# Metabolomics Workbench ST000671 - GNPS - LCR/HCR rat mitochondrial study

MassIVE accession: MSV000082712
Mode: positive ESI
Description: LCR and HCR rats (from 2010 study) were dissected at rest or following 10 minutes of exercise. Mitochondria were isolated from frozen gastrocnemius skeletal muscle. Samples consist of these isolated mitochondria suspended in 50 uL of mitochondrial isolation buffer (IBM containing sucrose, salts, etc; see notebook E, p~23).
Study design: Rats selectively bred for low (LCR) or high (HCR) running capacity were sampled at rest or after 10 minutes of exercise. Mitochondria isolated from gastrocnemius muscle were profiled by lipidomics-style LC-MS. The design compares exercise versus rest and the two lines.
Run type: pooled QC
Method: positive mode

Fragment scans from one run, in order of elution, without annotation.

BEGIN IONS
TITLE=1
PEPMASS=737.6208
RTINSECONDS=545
59.064 21
439.375 50
520.448 41
579.538 100
702.571 16
702.603 31
737.622 47
END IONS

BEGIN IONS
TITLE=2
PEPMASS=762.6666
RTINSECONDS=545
100.114 12
184.072 82
185.080 7
334.176 5
446.359 5
446.381 8
465.406 7
467.396 4
549.480 18
551.333 6
680.623 55
762.665 100
END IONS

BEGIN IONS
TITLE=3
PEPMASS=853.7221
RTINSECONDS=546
597.497 100
END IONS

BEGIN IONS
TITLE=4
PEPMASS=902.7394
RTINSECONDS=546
184.075 11
185.080 11
575.517 5
577.533 15
629.478 84
719.639 22
843.590 6
843.635 100
867.714 68
END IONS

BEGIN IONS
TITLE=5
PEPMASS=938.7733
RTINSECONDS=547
311.233 7
337.283 5
575.485 5
575.506 9
576.501 4
601.518 25
621.490 10
623.501 8
627.517 5
647.505 12
823.686 4
903.741 89
921.736 4
938.763 100
END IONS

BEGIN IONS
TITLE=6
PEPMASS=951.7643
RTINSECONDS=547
891.508 7
891.578 3
893.733 10
915.729 13
951.757 100
END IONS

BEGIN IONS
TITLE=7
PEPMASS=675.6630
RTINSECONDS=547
360.351 21
640.628 100
675.661 12
END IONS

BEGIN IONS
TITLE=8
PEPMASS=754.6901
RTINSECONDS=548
88.112 17
523.448 5
523.482 6
551.495 2
551.507 12
754.685 100
END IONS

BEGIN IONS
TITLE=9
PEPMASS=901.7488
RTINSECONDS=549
59.065 11
575.488 100
END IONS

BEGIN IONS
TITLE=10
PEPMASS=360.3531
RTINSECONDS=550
127.036 12
145.057 5
163.068 36
325.111 7
360.350 100
END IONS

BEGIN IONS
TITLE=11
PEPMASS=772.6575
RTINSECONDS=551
88.114 11
184.069 10
432.288 14
501.387 8
549.488 18
612.871 13
641.633 13
712.540 9
712.574 34
755.633 19
772.654 100
END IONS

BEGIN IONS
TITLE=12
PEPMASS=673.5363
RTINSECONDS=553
303.224 7
358.339 18
368.335 30
369.345 54
370.356 67
371.343 12
371.356 58
638.605 100
638.628 24
639.607 46
640.633 47
END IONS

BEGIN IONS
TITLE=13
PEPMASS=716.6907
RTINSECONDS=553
59.064 14
165.092 2
716.694 100
END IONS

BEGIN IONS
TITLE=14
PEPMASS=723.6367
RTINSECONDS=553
59.064 5
88.113 8
369.351 7
723.641 100
END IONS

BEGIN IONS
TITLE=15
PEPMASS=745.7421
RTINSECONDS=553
88.075 9
88.112 16
745.736 100
END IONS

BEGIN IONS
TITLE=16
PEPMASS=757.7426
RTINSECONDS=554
83.088 3
100.113 26
337.241 11
338.247 7
398.292 1
416.303 1
637.545 1
696.594 1
697.583 22
757.739 100
END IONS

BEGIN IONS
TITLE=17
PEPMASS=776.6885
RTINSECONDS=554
88.114 15
149.132 2
591.339 3
640.626 3
776.684 100
END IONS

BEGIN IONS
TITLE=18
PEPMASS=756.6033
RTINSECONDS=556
184.069 3
337.239 19
397.300 2
483.382 2
633.552 2
636.526 2
696.582 29
696.624 5
697.481 3
756.608 100
END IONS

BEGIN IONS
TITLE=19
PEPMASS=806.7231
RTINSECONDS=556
88.076 5
88.115 33
101.121 5
102.126 5
184.072 100
414.269 27
493.436 6
495.425 12
495.456 16
521.457 12
547.485 9
549.478 6
549.497 18
575.496 83
575.524 33
577.523 43
603.533 23
623.506 33
702.586 18
702.599 18
721.459 7
747.491 7
747.501 14
771.655 15
789.633 7
END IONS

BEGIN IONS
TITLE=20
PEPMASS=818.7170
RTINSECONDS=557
100.113 7
184.073 12
514.382 3
698.579 6
698.601 1
755.538 3
758.605 15
758.651 2
760.596 4
801.764 5
818.717 100
END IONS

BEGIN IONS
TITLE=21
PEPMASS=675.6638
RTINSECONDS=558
360.351 14
640.628 100
675.663 13
END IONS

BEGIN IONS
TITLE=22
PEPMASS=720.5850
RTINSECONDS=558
335.227 5
369.352 100
579.529 5
579.556 6
720.586 88
END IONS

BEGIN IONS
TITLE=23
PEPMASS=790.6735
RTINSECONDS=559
88.114 4
184.073 9
491.411 7
492.411 5
492.431 1
493.405 3
493.414 2
494.443 1
495.424 1
599.518 1
600.496 2
600.524 2
601.511 5
601.527 2
730.425 1
731.518 1
772.561 5
773.662 4
790.677 100
END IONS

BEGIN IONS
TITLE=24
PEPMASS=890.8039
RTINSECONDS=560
261.221 7
573.488 16
575.500 7
576.509 8
577.518 35
590.486 5
591.484 7
592.505 6
593.503 7
599.502 21
603.530 7
616.505 8
617.502 7
837.727 9
855.740 100
873.742 9
END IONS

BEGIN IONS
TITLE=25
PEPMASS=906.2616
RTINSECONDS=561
221.080 2
221.092 1
281.051 6
295.106 2
341.021 6
355.072 14
415.031 1
429.093 18
503.116 1
577.508 3
578.499 1
606.462 1
870.726 1
889.237 2
906.257 100
END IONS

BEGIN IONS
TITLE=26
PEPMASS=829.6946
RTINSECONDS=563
59.059 8
59.066 34
184.071 100
END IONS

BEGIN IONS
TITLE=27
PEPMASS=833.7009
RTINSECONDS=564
88.080 22
88.113 79
184.071 65
521.445 82
602.512 59
650.581 31
774.514 100
774.563 67
END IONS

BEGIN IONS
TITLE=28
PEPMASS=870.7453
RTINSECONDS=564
100.116 4
184.078 2
867.958 5
870.738 100
END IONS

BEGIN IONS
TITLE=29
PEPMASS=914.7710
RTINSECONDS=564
179.144 2
267.216 2
277.221 2
285.221 2
577.515 21
591.492 2
593.466 5
595.465 8
595.489 3
597.469 2
597.496 3
599.498 4
601.510 10
601.526 9
603.518 2
603.542 12
613.486 3
615.497 34
617.516 19
623.505 6
641.514 4
879.741 38
897.712 3
897.761 30
914.770 100
END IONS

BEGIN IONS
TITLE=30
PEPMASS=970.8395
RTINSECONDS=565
100.114 3
184.072 2
577.516 1
589.483 3
615.495 2
615.525 2
621.297 3
626.522 1
650.511 1
845.535 2
845.556 3
845.583 1
871.710 3
875.580 2
905.638 1
935.667 6
970.834 100
END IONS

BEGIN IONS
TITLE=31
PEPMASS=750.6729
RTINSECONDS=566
88.114 19
451.377 1
453.395 1
477.391 1
575.498 1
750.673 100
END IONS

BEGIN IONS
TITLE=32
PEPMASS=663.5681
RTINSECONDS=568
147.115 6
277.216 10
295.228 25
369.351 100
551.329 5
663.569 27
END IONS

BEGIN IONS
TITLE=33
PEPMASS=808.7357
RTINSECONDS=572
88.113 12
184.072 12
521.455 2
523.474 2
549.485 4
551.505 4
577.518 21
579.527 1
625.516 8
721.462 2
749.506 14
757.593 1
791.639 2
806.148 3
808.728 100
END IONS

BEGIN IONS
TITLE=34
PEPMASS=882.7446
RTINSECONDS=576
59.064 1
100.112 6
184.071 1
611.475 1
797.658 20
822.421 1
865.659 3
882.740 100
END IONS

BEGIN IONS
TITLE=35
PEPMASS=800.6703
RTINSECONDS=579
184.076 2
280.155 1
393.285 1
527.403 4
577.508 7
577.531 2
600.479 1
782.589 2
782.704 5
800.680 100
END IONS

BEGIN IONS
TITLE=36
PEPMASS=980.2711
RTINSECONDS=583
207.028 4
281.042 8
281.053 6
295.104 3
341.026 2
355.071 9
429.086 14
503.107 10
897.710 2
898.706 7
944.797 8
963.253 6
963.692 9
963.721 14
963.746 25
980.274 100
END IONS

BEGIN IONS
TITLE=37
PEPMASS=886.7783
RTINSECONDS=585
575.499 100
577.514 19
613.480 4
869.716 20
END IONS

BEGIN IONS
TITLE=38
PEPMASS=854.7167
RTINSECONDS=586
184.067 2
205.190 1
533.466 4
535.472 10
547.475 3
559.457 4
561.477 1
583.482 2
597.486 12
599.504 13
772.650 24
836.785 4
837.679 17
854.713 100
END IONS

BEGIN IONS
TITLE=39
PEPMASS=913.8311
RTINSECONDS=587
601.516 46
602.521 100
603.531 7
604.539 12
614.487 6
896.744 27
END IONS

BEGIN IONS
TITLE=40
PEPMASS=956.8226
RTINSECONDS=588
88.114 4
623.502 5
798.653 13
871.669 4
874.694 100
898.704 16
921.758 8
956.813 86
END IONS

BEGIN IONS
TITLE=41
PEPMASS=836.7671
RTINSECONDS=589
88.078 2
88.114 17
184.072 3
523.468 6
545.462 1
549.467 2
549.490 7
551.498 11
577.515 21
577.546 1
605.549 8
777.606 2
819.691 3
836.761 100
END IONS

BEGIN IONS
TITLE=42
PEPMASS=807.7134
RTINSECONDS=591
59.060 3
184.072 16
184.093 3
185.080 2
495.440 8
509.462 13
510.465 8
519.429 19
522.464 12
525.432 2
548.455 2
561.465 2
575.503 12
624.534 12
789.770 4
807.708 100
END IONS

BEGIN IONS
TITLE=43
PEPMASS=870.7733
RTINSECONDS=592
313.269 5
523.460 4
547.466 11
548.474 25
549.476 20
571.463 14
572.475 18
573.481 100
574.489 23
575.498 46
576.502 25
577.505 25
596.472 17
597.480 30
598.491 7
599.496 60
601.514 10
624.507 6
625.503 4
852.707 8
853.720 64
867.972 4
END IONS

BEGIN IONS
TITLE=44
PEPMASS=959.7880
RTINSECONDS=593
824.685 12
874.692 91
899.661 76
899.737 4
900.672 6
900.703 4
901.713 15
901.738 15
950.735 8
959.785 100
END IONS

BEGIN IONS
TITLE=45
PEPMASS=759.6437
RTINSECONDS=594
86.101 3
184.073 58
185.075 12
759.639 100
END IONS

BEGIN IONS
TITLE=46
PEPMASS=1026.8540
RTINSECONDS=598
100.111 5
599.498 2
899.694 3
925.660 4
925.704 3
1026.839 100
END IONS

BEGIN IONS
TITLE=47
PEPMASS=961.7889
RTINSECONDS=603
601.515 8
876.708 100
879.695 11
901.689 11
901.728 37
903.714 20
926.792 6
961.794 86
END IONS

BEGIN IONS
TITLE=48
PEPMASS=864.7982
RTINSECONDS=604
88.078 2
88.114 29
549.486 1
551.503 4
577.519 13
605.551 3
864.789 100
END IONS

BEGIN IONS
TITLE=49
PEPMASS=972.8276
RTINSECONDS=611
116.142 9
131.086 4
269.224 11
271.242 6
311.238 5
313.269 9
339.285 16
387.282 6
599.512 13
601.533 4
615.480 7
623.498 19
625.486 9
625.515 38
625.542 5
627.532 83
649.512 11
651.531 100
653.533 7
653.555 9
673.497 13
673.519 12
675.540 6
955.769 41
955.788 18
END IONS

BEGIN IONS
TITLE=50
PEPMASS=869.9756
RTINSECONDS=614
88.114 34
89.117 11
184.074 16
550.502 37
576.500 38
782.561 73
782.581 22
782.606 37
796.764 100
852.831 23
END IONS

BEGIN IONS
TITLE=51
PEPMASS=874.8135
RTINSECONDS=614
573.486 9
574.490 29
575.499 74
576.506 67
577.511 100
578.520 32
579.524 33
599.502 16
600.506 56
601.511 94
602.522 10
603.527 17
839.736 8
857.748 53
END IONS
